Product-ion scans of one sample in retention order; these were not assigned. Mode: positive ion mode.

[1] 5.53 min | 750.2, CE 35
MZ = 750.4 740.2 711.5 708.5 704.4 689.4 660.4 649.0 605.2
Relative intensity = 41 100 64 71 66 79 33 79 64

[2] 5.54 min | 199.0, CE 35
MZ = 181.1 180.4 171.1 163.0 158.0 153.0 139.0 135.0 128.0 125.0 121.0 113.9 111.0 110.4 106.9 100.0 97.9 96.9 94.9 92.9 85.9 83.9 82.9 80.9 78.9 71.9 71.0 68.9
Relative intensity = 100 23 18 15 81 40 15 13 18 20 32 26 31 14 40 32 17 64 52 32 19 15 74 39 27 19 14 60

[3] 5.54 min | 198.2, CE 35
MZ = 180.0 170.1 163.1 156.8 156.0 152.0 142.1 134.9 128.0 124.9 123.0 121.0 113.9 111.0 110.1 107.0 99.9 96.9 95.0 92.9 85.9 82.9 80.9 78.9 71.9 70.8 68.9 66.9
Relative intensity = 70 17 12 33 16 19 11 14 27 21 10 50 29 26 10 64 31 100 44 37 18 90 54 14 15 12 52 19

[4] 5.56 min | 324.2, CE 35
MZ = 307.1 288.9 269.2 268.2
Relative intensity = 14 13 100 68

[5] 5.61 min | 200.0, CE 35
MZ = 158.8
Relative intensity = 100

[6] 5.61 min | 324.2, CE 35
MZ = 268.1
Relative intensity = 100

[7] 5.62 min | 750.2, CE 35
MZ = 731.7 671.1
Relative intensity = 31 100

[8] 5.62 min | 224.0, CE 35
MZ = 208.1 207.1 206.0 200.7 196.0 182.8 178.1
Relative intensity = 7 16 39 7 4 100 11

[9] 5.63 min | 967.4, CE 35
MZ = 932.5 903.6 882.4
Relative intensity = 100 23 49

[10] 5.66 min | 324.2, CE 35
MZ = 268.2
Relative intensity = 100

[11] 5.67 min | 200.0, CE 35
MZ = 158.8
Relative intensity = 100

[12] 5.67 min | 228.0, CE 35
MZ = 210.1 186.8 182.0
Relative intensity = 7 100 4

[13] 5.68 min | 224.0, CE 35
MZ = 208.0 207.1 206.0 200.8 196.0 182.9 180.0 178.1
Relative intensity = 10 18 56 6 10 100 5 13

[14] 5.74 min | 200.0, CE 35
MZ = 158.8
Relative intensity = 100

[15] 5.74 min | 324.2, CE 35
MZ = 268.2
Relative intensity = 100

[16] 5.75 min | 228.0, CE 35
MZ = 210.0 186.9
Relative intensity = 6 100

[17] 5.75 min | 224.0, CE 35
MZ = 208.0 207.1 206.0 200.7 196.0 182.9 178.0
Relative intensity = 7 17 37 5 7 100 8

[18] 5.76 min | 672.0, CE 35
MZ = 656.7 631.3 625.5 615.7 615.0 608.8
Relative intensity = 37 100 47 56 29 26

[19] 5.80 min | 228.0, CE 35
MZ = 210.1 186.8
Relative intensity = 6 100

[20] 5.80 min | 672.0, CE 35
MZ = 654.9 647.7 634.1 630.7 625.8 598.1 591.9 567.8 311.3
Relative intensity = 13 61 9 100 43 54 19 21 30

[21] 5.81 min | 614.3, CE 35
MZ = 614.2 597.2 577.7 572.7 515.1 439.2 404.5 355.4
Relative intensity = 53 32 10 100 23 49 11 9

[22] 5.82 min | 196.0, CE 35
MZ = 178.0 175.4 168.0 154.9 152.0 150.0 138.9 137.9 136.1 133.9
Relative intensity = 27 5 14 100 9 13 24 19 9 4

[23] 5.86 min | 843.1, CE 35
MZ = 824.4 817.0 797.7 762.7
Relative intensity = 18 22 15 100

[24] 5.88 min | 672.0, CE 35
MZ = 657.3 653.6 625.9 625.2 611.6 574.4 519.2 455.4 366.0 315.3
Relative intensity = 100 66 31 44 39 81 15 23 50 25

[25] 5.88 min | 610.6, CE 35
MZ = 594.4 593.6 592.6 573.9 569.5 547.9 355.0 305.1 285.1 268.1 267.1 221.1 213.1
Relative intensity = 71 91 62 49 92 44 100 20 36 61 22 44 23

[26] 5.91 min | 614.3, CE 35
MZ = 595.7 585.7 573.8 572.8 569.3 551.0 539.7 537.5 533.4 489.2 432.0 381.2 370.8 333.4 307.4 300.8 283.2 265.2 249.2
Relative intensity = 100 19 63 33 20 60 59 7 34 17 34 33 31 15 49 17 25 41 63

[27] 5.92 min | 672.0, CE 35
MZ = 630.2 628.0 574.1 538.8 430.0 383.4 332.8 222.9
Relative intensity = 100 99 15 46 89 67 27 65

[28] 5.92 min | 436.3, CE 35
MZ = 419.2 390.9
Relative intensity = 7 100

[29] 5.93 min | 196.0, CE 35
MZ = 178.0 172.6 168.1 154.8 151.8 150.1 139.0 138.2 135.9
Relative intensity = 25 4 10 100 6 8 22 17 6

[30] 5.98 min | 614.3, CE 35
MZ = 604.8 597.1 596.0 594.0 592.5 587.1 572.8 569.2 568.4 551.6 478.0 474.4 473.0 445.2 398.2 327.2 307.4 283.6 232.2
Relative intensity = 53 63 42 61 56 19 44 100 59 22 62 36 17 29 31 15 26 34 20

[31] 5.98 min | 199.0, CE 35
MZ = 181.1 180.2 171.1 163.1 158.0 157.3 156.1 153.0 138.9 135.0 128.0 125.1 124.1 121.0 114.0 110.8 106.9 100.0 96.9 95.0 92.9 84.0 82.9 81.0 78.9 71.9 68.8 66.9
Relative intensity = 100 14 15 14 46 24 12 16 19 12 20 21 12 49 25 42 57 32 91 36 45 24 81 46 23 16 51 14

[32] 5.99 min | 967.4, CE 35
MZ = 905.5
Relative intensity = 100

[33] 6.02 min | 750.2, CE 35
MZ = 729.1 720.1 703.5 702.5 700.0
Relative intensity = 48 77 36 47 100

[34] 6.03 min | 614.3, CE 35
MZ = 596.7 573.9 572.6 570.6 562.8 558.9 513.4 510.6 501.3 374.6 357.3 307.3 304.8
Relative intensity = 58 10 52 26 78 62 77 18 88 47 15 100 31

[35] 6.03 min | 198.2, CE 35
MZ = 180.0 169.9 163.1 156.8 156.0 151.9 139.1 135.0 128.1 125.0 123.9 120.9 114.0 111.0 109.0 106.9 99.9 97.0 94.9 92.9 86.0 82.8 80.8 78.9 71.9 70.9 68.9 66.8
Relative intensity = 47 11 12 27 13 11 13 14 28 14 13 55 29 35 13 67 27 91 60 41 18 100 42 28 24 12 46 16

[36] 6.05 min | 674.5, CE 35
MZ = 638.7 575.9 479.4
Relative intensity = 71 19 100

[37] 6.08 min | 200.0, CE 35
MZ = 158.8
Relative intensity = 100

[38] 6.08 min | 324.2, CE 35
MZ = 268.1
Relative intensity = 100

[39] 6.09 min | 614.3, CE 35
MZ = 614.4 597.1 595.8 593.9 591.8 587.7 585.7 577.8 567.8 553.0 545.9 523.7 522.2 468.1 415.1 359.3 352.3 307.7 305.4 303.2 287.2 283.2 256.9 228.0
Relative intensity = 54 13 13 38 100 46 15 23 26 14 13 26 10 43 34 12 22 34 43 12 27 63 12 24

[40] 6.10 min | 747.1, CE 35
MZ = 710.8 707.4 701.3 654.5 595.8 321.1
Relative intensity = 40 50 30 100 78 17

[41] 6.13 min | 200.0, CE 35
MZ = 158.9
Relative intensity = 100

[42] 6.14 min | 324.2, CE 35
MZ = 268.2
Relative intensity = 100

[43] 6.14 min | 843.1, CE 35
MZ = 834.7 803.1 801.8 745.8
Relative intensity = 100 37 64 18

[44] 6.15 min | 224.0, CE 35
MZ = 208.1 207.1 206.0 200.9 196.0 182.9 178.1
Relative intensity = 8 16 32 6 9 100 7

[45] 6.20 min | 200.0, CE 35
MZ = 158.8
Relative intensity = 100

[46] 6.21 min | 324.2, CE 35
MZ = 268.1
Relative intensity = 100

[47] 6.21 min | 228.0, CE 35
MZ = 210.1 186.8 182.0
Relative intensity = 7 100 4

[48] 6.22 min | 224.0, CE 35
MZ = 208.1 207.1 206.0 200.8 196.0 182.9 178.0
Relative intensity = 12 14 49 8 8 100 11

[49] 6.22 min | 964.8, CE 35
MZ = 937.0 808.6 639.4
Relative intensity = 60 100 42

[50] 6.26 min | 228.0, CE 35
MZ = 210.1 186.8
Relative intensity = 7 100

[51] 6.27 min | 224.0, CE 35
MZ = 208.0 207.1 206.0 200.8 196.0 182.9 178.1
Relative intensity = 9 15 29 5 5 100 9

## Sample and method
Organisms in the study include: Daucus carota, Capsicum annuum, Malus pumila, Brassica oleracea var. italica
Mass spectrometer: LTQ-FT (Thermo Fisher Scientific)
This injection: tissue: fruit; organism: Fragaria x ananassa; isolate: KDRI2022_SE62_KP015
Data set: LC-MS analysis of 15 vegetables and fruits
